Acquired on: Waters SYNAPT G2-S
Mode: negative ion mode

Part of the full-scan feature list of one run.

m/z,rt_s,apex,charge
471.162,673,1.9e2,-
171.040,673,1.8e2,-
179.816,673,1.7e2,-
295.082,673,1.6e2,-
514.137,676,2.3e2,-
180.012,676,1.8e2,-
400.978,676,1.7e2,-
309.094,676,1.6e2,-
197.082,676,1.6e2,-
469.113,676,1.6e2,-
641.193,676,1.5e2,-
277.080,676,1.5e2,-
383.177,676,1.4e2,-
260.943,679,2.5e2,-
410.012,679,1.9e2,-
290.034,679,1.8e2,-
395.101,679,1.7e2,-
183.036,679,1.4e2,-
144.998,679,1.2e2,-
355.119,679,1.2e2,-
923.313,682,2.8e2,-
188.989,682,2.3e2,-
201.957,682,2.3e2,-
331.002,682,2.2e2,-
211.057,682,2.0e2,-
186.046,682,1.9e2,-
287.045,682,1.8e2,-
725.249,682,1.6e2,-
943.308,682,1.6e2,-
209.022,682,1.4e2,-
822.279,685,3.4e2,-
355.157,685,2.2e2,-
68.971,685,2.1e2,-
397.016,685,2.1e2,-
354.075,685,2.0e2,-
817.217,685,1.9e2,-
316.833,685,1.9e2,-
337.046,685,1.8e2,-
195.990,685,1.8e2,-
323.104,685,1.6e2,-
354.020,685,1.6e2,-
257.119,685,1.6e2,-
269.078,685,1.6e2,-
453.231,685,1.5e2,-
298.848,685,1.4e2,-
209.964,685,1.4e2,-
161.835,685,1.3e2,-
295.078,688,2.6e2,-
238.979,688,2.1e2,-
353.010,688,2.0e2,-
178.913,688,1.8e2,-
503.137,688,1.7e2,-
208.911,688,1.6e2,-
180.987,688,1.2e2,-
599.166,688,1.2e2,-
337.115,691,2.2e2,-
282.148,691,1.9e2,-
297.063,691,1.8e2,-
213.035,691,1.7e2,-
362.980,691,1.6e2,-
333.014,694,2.4e2,-
295.048,694,2.0e2,-
251.075,694,2.0e2,-
327.139,694,1.9e2,-
323.007,694,1.8e2,-
229.869,694,1.7e2,-
167.969,694,1.7e2,-
485.102,694,1.7e2,-
252.986,694,1.6e2,-
395.118,699,2.6e2,-
1065.274,699,2.6e2,-
1031.204,699,2.3e2,-
585.151,699,2.3e2,-
250.055,699,2.2e2,-
102.919,699,2.0e2,-
598.287,699,1.8e2,-
321.055,699,1.7e2,-
118.923,699,1.5e2,-
395.173,702,2.1e2,-
440.028,702,1.9e2,-
299.042,702,1.8e2,-
492.178,702,1.6e2,-
244.995,702,1.5e2,-
682.286,705,2.4e2,-
154.006,705,1.4e2,-
269.040,705,1.1e2,-
243.108,708,1.4e2,-
378.021,708,1.4e2,-
285.028,708,1.2e2,-
942.298,711,2.8e2,-
114.894,711,2.5e2,-
327.144,711,1.9e2,-
238.982,711,1.8e2,-
287.082,711,1.8e2,-
292.879,711,1.7e2,-
229.007,711,1.7e2,-
205.934,711,1.6e2,-
166.865,711,1.5e2,-
1063.275,714,3.9e2,-
171.921,714,2.4e2,-
